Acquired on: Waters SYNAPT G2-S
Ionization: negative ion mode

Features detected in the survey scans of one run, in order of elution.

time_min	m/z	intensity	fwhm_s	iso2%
9.32	793.406	3.4e2	22	-
9.34	183.951	2.3e2	19	-
9.36	865.499	2.3e2	22	-
9.38	299.259	8.9e2	6	-
9.38	327.255	3.9e2	8	-
9.38	467.216	3.5e2	12	-
9.40	361.203	3.0e3	12	3
9.40	271.228	2.4e3	4	-
9.40	429.265	6.2e2	3	-
9.40	717.364	2.6e2	19	-
9.42	269.047	3.3e2	9	-
9.42	772.529	2.3e2	10	-
9.43	171.958	2.3e2	20	-
9.45	330.175	2.8e2	11	-
9.47	351.148	4.2e2	3	-
9.47	595.289	3.9e2	9	-
9.49	253.217	1.3e3	7	-
9.49	297.243	4.2e2	6	-
9.49	228.978	2.2e2	19	-
9.52	377.274	2.9e2	29	-
9.57	865.508	2.2e2	14	-
9.57	337.037	2.1e2	23	-
9.58	351.218	2.5e3	4	-
9.58	401.157	6.3e2	8	-
9.58	377.196	4.2e2	4	-
9.58	551.251	3.5e2	9	-
9.58	251.129	3.0e2	8	-
9.58	187.099	2.4e2	9	-
9.60	689.330	5.8e2	4	-
9.60	547.016	4.2e2	16	-
9.62	371.127	2.6e2	10	-
9.67	439.185	4.0e2	10	-
9.67	440.187	2.2e2	14	-
9.69	289.144	2.5e2	20	-
9.69	551.045	2.2e2	15	-
9.70	189.039	4.1e2	14	-
9.70	457.318	3.6e2	10	-
9.73	555.043	2.8e2	6	-
9.73	178.051	2.6e2	7	-
9.75	367.158	1.5e3	7	11
9.75	529.073	4.0e2	14	-
9.75	498.929	3.0e2	13	-
9.75	483.274	2.5e2	11	-
9.77	860.570	3.7e2	17	-
9.78	131.036	2.3e2	8	-
9.80	267.231	3.2e2	7	-
9.82	353.143	5.8e2	12	-
9.82	261.044	2.5e2	6	-
9.83	369.145	7.2e2	30	-
9.83	265.107	6.1e2	12	-
9.83	526.036	3.4e2	25	-
9.83	254.958	2.8e2	14	-
9.85	183.951	4.8e2	14	-
9.87	541.030	5.6e2	40	-
9.89	861.585	3.2e2	28	-
9.89	384.192	3.2e2	7	-
9.91	383.189	6.0e2	16	-
9.91	201.858	2.2e2	12	-
9.93	507.272	4.4e2	29	-
9.93	349.002	3.7e2	18	-
9.93	434.238	3.2e2	12	-
9.93	435.201	2.2e2	8	-
9.95	255.232	3.8e3	3	-
9.95	353.162	1.7e3	4	-
9.95	323.219	9.7e2	3	-
9.95	473.183	3.6e2	9	-
9.95	339.199	2.8e2	18	-
9.97	860.581	5.5e2	22	-
9.97	153.019	5.3e2	44	-
9.97	299.258	3.4e2	5	-
9.97	431.192	3.2e2	20	-
9.98	562.986	2.8e2	11	-
9.98	211.965	2.3e2	23	-
10.00	379.177	2.3e3	3	-
10.00	451.199	1.7e3	11	-
10.00	302.160	9.8e2	30	-
10.00	491.357	2.1e2	12	-
10.02	525.035	1.1e3	62	-
10.02	194.905	3.9e2	11	-
10.02	862.583	2.2e2	9	-
10.03	180.956	2.4e2	7	-
10.05	214.965	2.9e2	11	-
10.07	407.189	6.8e2	11	-
10.07	217.853	3.2e2	8	-
10.07	238.835	3.1e2	46	-
10.07	380.898	2.6e2	12	-
10.07	222.839	2.4e2	15	-
10.10	144.922	5.5e2	34	-
10.10	269.044	2.9e2	14	-
10.10	118.924	2.8e2	12	-
10.11	216.853	9.9e2	50	-
10.11	285.115	4.5e2	12	-
10.11	279.124	3.7e2	9	-
10.11	114.933	2.6e2	13	-
10.13	551.045	2.7e2	21	-
10.15	369.172	2.1e3	5	-
10.15	347.186	6.5e2	13	-
10.15	433.236	5.2e2	25	-
10.15	120.056	2.5e2	14	-
10.17	100.933	7.5e2	56	-
10.17	864.599	2.8e2	14	-
10.17	256.846	2.5e2	35	-
10.17	571.292	2.4e2	6	-
10.17	551.053	2.3e2	8	-
10.18	116.928	3.1e3	93	-
10.18	140.939	1.8e3	57	-
10.18	197.950	4.7e2	34	-
10.20	232.975	6.8e2	45	-
10.22	134.894	1.2e3	39	-
10.23	182.950	3.2e3	55	-
10.23	200.858	7.1e2	27	-
10.23	191.950	4.1e2	9	-
10.23	435.205	3.0e2	11	-
10.25	347.184	5.0e2	22	-
10.25	199.850	3.3e2	29	-
10.25	118.924	2.7e2	12	-
10.25	422.980	2.4e2	12	-
10.28	369.173	2.7e3	5	-
10.28	263.058	6.3e2	8	-
10.28	117.928	4.7e2	27	-
10.28	218.985	2.8e2	27	-
10.28	201.857	2.5e2	29	-
10.28	434.239	2.2e2	9	-
10.31	595.287	3.3e2	14	-
10.31	936.502	2.7e2	14	-
10.35	321.043	3.6e2	20	-
10.35	356.156	3.1e2	8	-
10.35	149.993	2.6e2	15	-
10.35	208.988	2.3e2	32	-
10.37	205.965	9.3e2	38	-
10.37	136.891	4.8e2	8	-
10.37	437.220	4.3e2	12	-
10.37	259.994	4.0e2	12	-
10.37	189.039	3.5e2	7	-
10.37	198.944	2.9e2	12	-
10.37	141.923	2.8e2	10	-
10.38	135.894	2.6e2	20	-
10.38	151.012	2.3e2	38	-
10.42	244.977	2.4e2	10	-
10.43	864.607	3.9e2	9	-
10.43	260.987	2.3e2	9	-
10.46	283.110	2.8e2	12	-
10.48	776.565	7.1e2	11	-
10.50	125.928	3.7e2	9	-
10.50	904.579	3.3e2	5	-
10.50	341.139	2.4e2	15	-
10.51	141.939	2.3e2	16	-
10.55	862.596	1.4e3	28	-
10.55	904.569	6.5e2	20	-
10.55	908.511	5.4e2	25	-
10.55	423.189	3.2e2	14	-
10.55	853.570	2.9e2	3	-
10.55	839.589	2.9e2	39	-
10.55	281.121	2.2e2	12	-
10.55	1004.502	2.2e2	9	-
10.55	109.029	2.1e2	32	-
10.55	337.038	2.1e2	22	-
10.57	776.559	9.6e2	12	-
10.57	921.551	2.6e2	20	-
10.57	937.495	2.4e2	8	-
10.57	826.552	2.4e2	14	41
10.58	874.609	4.5e2	24	-
10.60	179.034	3.4e2	8	-
10.60	437.218	2.9e2	14	-
10.60	909.514	2.7e2	37	-
10.60	905.582	2.4e2	19	-
10.62	920.542	4.1e2	18	-
10.62	802.576	2.4e2	17	-
10.65	283.264	1.8e3	5	-
10.65	409.311	1.4e3	4	-
10.65	381.194	9.9e2	6	-
10.65	777.562	4.8e2	20	-
10.66	409.205	5.6e2	6	-
10.66	936.511	3.5e2	11	-
10.66	118.924	2.6e2	23	-
10.68	875.602	2.5e2	12	-
10.70	838.587	1.0e3	28	-
10.70	905.569	3.9e2	28	-
10.71	124.945	2.8e2	6	-
10.73	874.595	2.8e2	11	-
10.73	356.159	2.8e2	10	-
10.75	367.358	2.2e2	7	-
10.77	125.928	4.1e2	8	-
10.77	344.153	3.2e2	9	-
10.77	875.616	2.5e2	27	-
10.78	467.283	5.1e2	8	-
10.78	248.960	2.4e2	16	-
10.83	405.062	3.2e2	9	-
10.83	295.137	2.6e2	16	-
10.83	667.516	2.3e2	14	-
10.85	333.136	1.5e3	7	-
10.85	371.162	4.3e2	10	-
10.85	349.107	2.9e2	7	-
10.86	333.135	1.3e3	9	-
10.86	365.074	4.4e2	8	-
10.86	553.287	3.4e2	4	-
10.86	405.067	3.2e2	9	-
10.88	331.191	2.7e3	12	-
10.88	309.101	5.8e2	20	-
10.88	571.288	4.3e2	14	-
10.88	350.125	2.5e2	6	-
10.88	323.105	2.4e2	9	-
10.90	437.224	2.9e2	10	-
10.91	109.934	4.0e2	12	-
10.91	197.950	2.8e2	10	-
10.95	283.136	4.7e2	13	-
10.95	200.497	2.7e2	6	-
10.97	248.971	2.1e2	11	-
11.01	230.997	2.8e2	11	-
11.03	307.159	3.3e2	6	-
11.03	557.007	2.2e2	24	-
11.08	349.001	2.5e2	25	-
11.08	204.981	2.3e2	14	-
11.11	130.040	4.5e2	10	-
11.13	248.973	2.4e2	19	-
11.15	377.162	5.6e2	8	-
11.15	571.292	2.7e2	29	-
11.19	267.145	3.5e2	10	-
11.21	279.164	3.0e3	11	-
11.23	112.985	4.0e2	38	-
11.26	547.015	2.4e2	18	-
11.30	259.996	3.6e2	19	-
11.30	208.988	2.8e2	25	-
11.30	307.195	2.6e2	6	-
11.30	339.198	2.6e2	27	-
11.30	264.934	2.3e2	7	-
11.31	296.947	6.2e2	110	-
11.35	365.141	5.9e2	12	-
11.35	526.039	2.3e2	14	-
11.38	421.188	3.4e2	10	-
11.39	384.192	2.2e2	28	-
11.41	397.332	5.3e2	7	-
11.41	183.012	3.7e2	14	-
11.45	151.012	4.0e2	6	-
11.45	109.932	2.8e2	12	-
11.46	260.988	2.7e2	31	-
11.48	259.994	4.0e2	11	-
11.48	218.986	2.8e2	30	-
11.50	309.153	3.9e2	18	-
11.51	465.215	2.4e2	7	-
11.56	397.227	3.5e3	9	6
11.56	212.986	2.5e2	32	-
11.58	168.988	3.0e2	16	-
11.59	321.174	1.1e3	13	-
11.59	399.195	4.0e2	8	-
11.59	322.178	4.0e2	4	-
11.59	120.056	2.9e2	9	-
11.61	323.189	1.1e3	9	-
11.61	489.215	4.0e2	9	-
11.61	377.141	3.2e2	6	-
11.61	341.144	2.6e2	19	-
11.63	441.254	1.4e3	11	-
11.63	361.166	1.0e3	9	-
11.63	595.294	2.7e2	9	-
11.65	149.995	2.6e2	11	-
11.65	296.179	2.4e2	8	-
11.65	191.950	2.3e2	31	-
11.66	441.252	1.5e3	14	-
11.66	187.007	3.0e2	6	-
11.66	481.299	2.8e2	5	-
11.68	112.985	5.3e2	33	-
11.68	106.040	3.4e2	16	-
11.68	147.067	2.9e2	20	-
11.70	386.238	3.3e2	9	-
11.70	310.177	2.5e2	19	-
11.71	595.288	2.6e2	14	-
11.74	485.279	9.2e2	9	-
11.74	218.997	4.4e2	24	-
11.74	224.963	2.7e2	9	-
11.76	529.305	7.1e2	11	-
11.76	411.349	3.1e2	5	-
11.78	573.332	4.6e2	10	-
11.78	248.961	3.1e2	43	-
11.78	422.987	2.1e2	10	-
11.79	838.592	2.1e2	37	-
11.81	367.217	6.7e2	11	-
11.81	836.578	5.3e2	11	-
11.81	207.994	2.5e2	23	-
11.83	379.156	1.1e3	18	-
11.83	465.305	3.1e2	7	-
11.83	178.051	2.7e2	13	-
11.83	209.031	2.2e2	11	-
11.85	183.012	5.3e2	14	-
11.85	776.503	2.9e2	6	-
11.86	321.040	2.9e2	8	-
11.88	417.181	2.6e2	21	-
11.88	228.980	2.6e2	27	-
11.88	380.159	2.4e2	22	-
11.90	465.303	5.3e2	5	-
11.90	417.186	2.6e2	11	-
11.93	391.226	7.7e2	45	-
11.93	349.002	2.7e2	6	-
11.93	776.493	2.7e2	14	-
11.94	131.036	2.4e2	19	-
11.96	197.949	3.7e2	12	-
11.96	106.041	3.6e2	17	-
11.99	411.244	4.9e2	8	-
11.99	405.192	2.9e2	7	-
11.99	209.028	2.3e2	20	-
12.01	525.036	3.7e2	15	-
12.03	381.231	2.1e2	17	-
12.05	189.039	6.2e2	41	-
12.06	130.041	4.4e2	35	-
12.11	307.195	1.2e3	12	-
12.14	193.087	2.2e2	14	-
12.14	595.288	2.1e2	10	-
12.18	145.051	2.4e2	22	-
12.18	417.237	2.2e2	13	-
12.19	415.226	5.0e2	29	-
12.23	381.174	2.8e2	79	-
12.23	200.994	2.7e2	6	-
12.25	213.977	3.0e2	4	-
12.25	248.962	2.3e2	7	-
12.29	205.013	3.4e2	32	-
12.29	153.019	2.4e2	10	-
12.31	401.004	3.3e2	15	-
12.33	381.231	2.5e3	12	7
12.33	335.024	2.6e2	27	-
12.33	353.146	2.4e2	10	-
12.33	423.987	2.4e2	9	-
12.36	125.928	4.2e2	24	-
12.38	327.189	3.6e2	7	-
12.38	255.234	2.7e2	13	-
12.39	183.011	2.4e2	24	-
12.41	173.995	3.6e2	10	-
12.43	193.087	2.8e2	21	-
12.43	356.160	2.2e2	41	-
12.45	183.951	2.4e2	46	-
12.45	599.323	2.2e2	28	-
12.47	326.188	2.2e3	25	-
12.47	327.180	7.6e2	21	-
12.47	112.985	4.4e2	41	-
12.49	393.172	6.5e2	10	-
12.49	417.242	2.8e2	11	-
12.51	393.170	6.5e2	24	-
12.51	151.012	3.9e2	30	-
12.51	187.098	2.7e2	8	-
12.51	438.976	2.2e2	22	-
12.53	147.067	2.3e2	18	-
12.54	213.977	5.0e2	6	-
12.54	322.212	3.3e2	8	-
12.54	171.958	2.6e2	5	-
12.54	431.198	2.2e2	17	-
12.58	425.364	7.2e2	5	-
12.59	425.258	1.1e3	10	-
12.59	401.000	4.4e2	25	-
12.59	351.221	3.8e2	11	-
12.59	409.144	2.7e2	18	-
12.59	541.033	2.3e2	18	-
12.61	321.211	2.0e3	10	-
12.66	530.071	2.7e2	7	-
12.66	465.308	2.2e2	9	-
12.67	200.499	4.1e2	10	-
12.69	356.162	3.3e2	11	-
12.69	183.003	3.0e2	12	-
12.71	337.209	2.9e2	23	-
12.76	120.057	2.9e2	18	-
12.76	349.001	2.4e2	6	-
12.78	362.238	3.0e2	15	-
12.78	439.256	2.3e2	4	-
12.79	469.286	4.8e2	13	-
12.79	349.204	3.6e2	18	-
12.79	393.175	2.6e2	12	-
12.79	268.038	2.4e2	9	-
12.84	483.273	4.3e2	25	-
12.84	171.957	2.3e2	15	-
12.86	395.252	3.1e2	12	-
12.86	212.986	2.2e2	23	-
12.87	327.128	2.8e2	15	-
12.89	381.173	3.3e2	4	-
12.89	320.939	2.7e2	11	-
12.89	454.979	2.2e2	9	-
12.89	208.496	2.2e2	24	-
12.94	320.039	2.6e2	8	-
12.96	470.945	3.5e2	19	-
12.98	147.067	2.1e2	22	-
12.99	454.954	2.7e2	16	-
13.02	353.143	2.8e2	19	-
13.04	336.029	2.7e2	10	-
13.06	483.276	3.7e2	8	-
13.06	209.029	2.4e2	18	-
13.07	439.382	5.3e2	5	-
13.07	131.036	2.8e2	8	-
13.09	355.159	6.5e2	15	-
13.09	439.378	4.7e2	6	-
13.09	205.981	3.4e2	7	-
13.11	209.081	2.7e2	10	-
13.13	365.236	4.0e2	13	-
13.13	367.012	2.6e2	11	-
13.14	481.427	5.2e2	6	-
13.14	109.934	2.6e2	21	-
13.16	125.929	2.7e2	18	-
13.21	259.992	2.7e2	9	-
13.22	266.151	3.6e2	12	-
13.22	337.205	2.7e2	17	-
13.22	218.986	2.6e2	18	-
13.22	148.051	2.3e2	19	-
13.22	193.086	2.2e2	11	-
13.24	407.187	2.3e2	10	-
13.26	407.191	3.4e2	12	-
